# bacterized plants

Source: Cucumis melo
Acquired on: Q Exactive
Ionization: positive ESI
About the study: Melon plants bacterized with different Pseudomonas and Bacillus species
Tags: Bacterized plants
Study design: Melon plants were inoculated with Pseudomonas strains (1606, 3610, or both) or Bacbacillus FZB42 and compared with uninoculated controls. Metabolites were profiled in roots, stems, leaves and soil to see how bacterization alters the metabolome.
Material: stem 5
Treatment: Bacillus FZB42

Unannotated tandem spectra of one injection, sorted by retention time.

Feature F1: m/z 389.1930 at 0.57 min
m/z 182.0814 intensidad 100.0
m/z 165.0548 intensidad 19.5
m/z 121.0285 intensidad 73.4

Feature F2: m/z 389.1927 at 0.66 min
m/z 182.0814 intensidad 100.0
m/z 165.0549 intensidad 21.8
m/z 121.0285 intensidad 75.0

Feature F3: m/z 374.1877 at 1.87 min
m/z 374.1872 intensidad 100.0
m/z 195.0653 intensidad 26.6
m/z 177.0548 intensidad 73.0
m/z 145.0286 intensidad 12.5
m/z 85.0285 intensidad 5.4

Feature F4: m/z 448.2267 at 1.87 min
m/z 269.1028 intensidad 35.3
m/z 251.0918 intensidad 5.8
m/z 195.0654 intensidad 71.3
m/z 193.0495 intensidad 4.7
m/z 180.0416 intensidad 6.2
m/z 177.0550 intensidad 100.0
m/z 163.0394 intensidad 12.1
m/z 145.0288 intensidad 11.2
m/z 75.0446 intensidad 5.0

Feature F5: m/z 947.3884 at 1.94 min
m/z 561.1950 intensidad 26.4
m/z 409.1835 intensidad 100.0
m/z 203.0527 intensidad 21.9

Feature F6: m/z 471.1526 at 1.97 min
m/z 425.1489 intensidad 100.0
m/z 365.1252 intensidad 15.8
m/z 341.1288 intensidad 10.5
m/z 323.1175 intensidad 70.5
m/z 305.1049 intensidad 27.0
m/z 281.1069 intensidad 21.1
m/z 263.0953 intensidad 27.6
m/z 219.0180 intensidad 4.0
m/z 177.0076 intensidad 4.7
m/z 158.9965 intensidad 13.6
m/z 116.9864 intensidad 8.3
m/z 98.9754 intensidad 29.4

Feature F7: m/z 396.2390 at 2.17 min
m/z 396.2380 intensidad 29.4
m/z 234.1858 intensidad 26.3
m/z 216.1752 intensidad 100.0
m/z 160.1128 intensidad 13.3

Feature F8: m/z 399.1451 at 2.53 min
m/z 399.1424 intensidad 100.0
m/z 202.0602 intensidad 19.6

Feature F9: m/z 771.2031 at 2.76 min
m/z 433.1138 intensidad 14.0
m/z 415.1018 intensidad 16.8
m/z 397.0920 intensidad 12.2
m/z 379.0828 intensidad 11.9
m/z 367.0818 intensidad 13.4
m/z 361.0699 intensidad 6.1
m/z 349.0724 intensidad 4.9
m/z 337.0705 intensidad 28.1
m/z 313.0705 intensidad 73.6
m/z 309.0763 intensidad 9.0
m/z 283.0602 intensidad 40.4
m/z 177.0548 intensidad 100.0
m/z 145.0285 intensidad 33.3
m/z 117.0336 intensidad 5.0

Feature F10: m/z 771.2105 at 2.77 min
m/z 433.1126 intensidad 16.6
m/z 415.1023 intensidad 20.3
m/z 397.0929 intensidad 11.9
m/z 379.0816 intensidad 13.4
m/z 367.0818 intensidad 16.9
m/z 361.0728 intensidad 6.2
m/z 337.0710 intensidad 30.4
m/z 313.0706 intensidad 77.1
m/z 309.0769 intensidad 7.0
m/z 283.0602 intensidad 41.4
m/z 271.0597 intensidad 5.8
m/z 177.0548 intensidad 100.0
m/z 145.0285 intensidad 34.8
m/z 117.0337 intensidad 6.3

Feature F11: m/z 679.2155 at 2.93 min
m/z 490.1978 intensidad 11.8
m/z 433.1132 intensidad 21.0
m/z 415.1025 intensidad 21.5
m/z 397.0921 intensidad 14.9
m/z 379.0821 intensidad 15.4
m/z 367.0816 intensidad 20.1
m/z 361.0711 intensidad 7.3
m/z 349.0707 intensidad 7.0
m/z 337.1182 intensidad 19.8
m/z 337.0709 intensidad 39.0
m/z 313.0705 intensidad 100.0
m/z 309.0757 intensidad 8.3
m/z 283.0600 intensidad 47.3
m/z 166.0865 intensidad 11.2

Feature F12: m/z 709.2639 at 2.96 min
m/z 552.2343 intensidad 30.2
m/z 520.2081 intensidad 100.0
m/z 492.2133 intensidad 8.5
m/z 488.1822 intensidad 12.7
m/z 367.1290 intensidad 46.6
m/z 355.1295 intensidad 19.8
m/z 354.1215 intensidad 6.3
m/z 343.0813 intensidad 7.5
m/z 339.1342 intensidad 31.4
m/z 335.1022 intensidad 9.9
m/z 204.0659 intensidad 13.7
m/z 166.0866 intensidad 6.9
m/z 138.0913 intensidad 4.3

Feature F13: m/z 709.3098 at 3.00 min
m/z 627.2440 intensidad 12.2
m/z 552.2346 intensidad 33.0
m/z 520.2085 intensidad 100.0
m/z 488.1814 intensidad 13.5
m/z 474.1652 intensidad 4.1
m/z 367.1293 intensidad 37.1
m/z 355.1295 intensidad 18.1
m/z 354.1218 intensidad 4.2
m/z 339.1343 intensidad 25.4
m/z 335.1033 intensidad 8.9
m/z 325.1194 intensidad 4.3
m/z 166.0868 intensidad 7.1
m/z 138.0918 intensidad 4.1

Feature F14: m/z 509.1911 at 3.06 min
m/z 463.1854 intensidad 100.0
m/z 349.1539 intensidad 60.6
m/z 331.1431 intensidad 32.3
m/z 237.0280 intensidad 16.9
m/z 219.0182 intensidad 16.8
m/z 177.0074 intensidad 4.4
m/z 158.9967 intensidad 8.3
m/z 98.9759 intensidad 7.3

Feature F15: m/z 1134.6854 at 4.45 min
m/z 499.3055 intensidad 63.1
m/z 481.2952 intensidad 100.0
m/z 463.2829 intensidad 36.1
m/z 439.2848 intensidad 4.1
m/z 189.1277 intensidad 6.0
m/z 175.1123 intensidad 4.1
m/z 139.0754 intensidad 5.2
m/z 95.0492 intensidad 5.9

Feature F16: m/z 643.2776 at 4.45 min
m/z 615.2819 intensidad 33.0
m/z 601.2698 intensidad 23.3
m/z 597.2756 intensidad 100.0
m/z 583.2598 intensidad 37.7
m/z 431.1731 intensidad 9.8
m/z 401.6920 intensidad 5.3
m/z 283.0860 intensidad 6.0
m/z 268.2236 intensidad 4.8
m/z 265.0758 intensidad 5.2
m/z 241.0752 intensidad 16.3
m/z 215.0601 intensidad 17.6
m/z 213.0434 intensidad 36.0
m/z 197.0493 intensidad 5.8
m/z 195.0320 intensidad 5.6

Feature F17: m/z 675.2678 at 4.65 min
m/z 675.2665 intensidad 100.0
m/z 657.2553 intensidad 15.3
m/z 644.2515 intensidad 16.4
m/z 643.2372 intensidad 10.5
m/z 616.2136 intensidad 2.6
m/z 573.2430 intensidad 1.7
m/z 557.2052 intensidad 1.9
m/z 556.1959 intensidad 3.1
m/z 555.1938 intensidad 1.6
m/z 511.2027 intensidad 1.7
m/z 497.1830 intensidad 24.4
m/z 329.7249 intensidad 1.7
m/z 220.0190 intensidad 1.5
m/z 120.9947 intensidad 1.7

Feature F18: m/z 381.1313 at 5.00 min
m/z 381.1315 intensidad 100.0
m/z 310.7198 intensidad 3.2
m/z 248.1836 intensidad 2.6
m/z 134.0986 intensidad 2.9
m/z 123.9674 intensidad 3.1

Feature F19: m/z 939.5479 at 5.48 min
m/z 661.2512 intensidad 15.9
m/z 629.2253 intensidad 79.8
m/z 556.1968 intensidad 100.0
m/z 497.1838 intensidad 20.6

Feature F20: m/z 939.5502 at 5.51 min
m/z 661.2493 intensidad 16.4
m/z 629.2260 intensidad 73.7
m/z 556.1966 intensidad 100.0
m/z 497.1837 intensidad 18.5

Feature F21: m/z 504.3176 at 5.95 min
m/z 487.2974 intensidad 28.6
m/z 473.3157 intensidad 6.2
m/z 431.2348 intensidad 41.0
m/z 417.2563 intensidad 10.4
m/z 375.1724 intensidad 100.0
m/z 361.1921 intensidad 16.1
m/z 319.1093 intensidad 47.8
m/z 305.1300 intensidad 4.7
m/z 263.0467 intensidad 25.3

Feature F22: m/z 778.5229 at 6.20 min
m/z 621.4738 intensidad 32.6
m/z 589.4474 intensidad 100.0
m/z 295.1892 intensidad 24.9
m/z 277.1799 intensidad 75.8
m/z 249.1850 intensidad 15.3
m/z 231.1750 intensidad 18.6
m/z 203.1796 intensidad 11.2
m/z 184.0737 intensidad 6.5
m/z 147.1164 intensidad 4.1
m/z 137.0600 intensidad 48.9
m/z 95.0861 intensidad 4.5

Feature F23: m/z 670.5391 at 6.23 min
m/z 589.4482 intensidad 9.8
m/z 313.2728 intensidad 10.4
m/z 295.1912 intensidad 5.2
m/z 277.1796 intensidad 18.8
m/z 137.0599 intensidad 13.4
m/z 119.0856 intensidad 100.0

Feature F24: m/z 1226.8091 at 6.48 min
m/z 293.1747 intensidad 42.3
m/z 259.1690 intensidad 6.5
m/z 237.1124 intensidad 100.0
m/z 219.1746 intensidad 33.5
m/z 209.1174 intensidad 44.6
m/z 191.1069 intensidad 10.8
m/z 181.0498 intensidad 15.2
m/z 163.1118 intensidad 5.8

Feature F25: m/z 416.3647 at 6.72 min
m/z 416.3652 intensidad 87.2
m/z 191.1068 intensidad 29.8
m/z 177.0912 intensidad 5.1
m/z 164.0833 intensidad 4.3
m/z 152.0829 intensidad 9.2
m/z 151.0755 intensidad 100.0
m/z 150.0677 intensidad 23.0

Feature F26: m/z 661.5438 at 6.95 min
m/z 661.5444 intensidad 34.0
m/z 653.8829 intensidad 4.1
m/z 625.0834 intensidad 4.7
m/z 510.9581 intensidad 4.1
m/z 400.9556 intensidad 4.5
m/z 331.2630 intensidad 100.0
m/z 313.2724 intensidad 13.6
m/z 247.8089 intensidad 5.0
m/z 179.1434 intensidad 25.3
m/z 95.0854 intensidad 5.3

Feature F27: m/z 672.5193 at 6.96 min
m/z 672.5197 intensidad 100.0
m/z 655.9927 intensidad 8.2
m/z 654.5164 intensidad 25.0
m/z 337.2737 intensidad 13.9
m/z 312.6689 intensidad 6.9
m/z 135.1168 intensidad 8.1
m/z 121.1016 intensidad 8.3
m/z 119.0860 intensidad 7.5
m/z 109.1020 intensidad 6.6
m/z 93.0701 intensidad 14.1

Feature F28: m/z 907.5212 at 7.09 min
m/z 712.4340 intensidad 4.1
m/z 629.2180 intensidad 39.3
m/z 628.2151 intensidad 8.7
m/z 597.2004 intensidad 8.5
m/z 569.2864 intensidad 5.4
m/z 569.2034 intensidad 100.0
m/z 541.2054 intensidad 13.3
m/z 496.1738 intensidad 15.6
m/z 495.1690 intensidad 6.5

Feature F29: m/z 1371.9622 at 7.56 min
m/z 664.4569 intensidad 59.2
m/z 663.4551 intensidad 63.5
m/z 608.3947 intensidad 33.7
m/z 607.3914 intensidad 45.9
m/z 552.3336 intensidad 33.8
m/z 551.3296 intensidad 47.9
m/z 496.2693 intensidad 52.3
m/z 495.2664 intensidad 100.0
m/z 440.2066 intensidad 18.9
m/z 439.2042 intensidad 43.7
m/z 384.1460 intensidad 4.4
m/z 383.1421 intensidad 14.9

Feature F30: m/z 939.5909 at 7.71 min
m/z 939.6022 intensidad 100.0
m/z 769.5969 intensidad 6.7
m/z 683.3577 intensidad 21.3
m/z 661.2483 intensidad 8.7
m/z 629.2219 intensidad 47.2
m/z 556.1997 intensidad 55.0
m/z 521.3096 intensidad 7.6
m/z 497.3180 intensidad 7.0
m/z 497.1808 intensidad 12.7
m/z 476.6558 intensidad 6.3
m/z 405.1396 intensidad 7.4
m/z 255.8052 intensidad 5.7
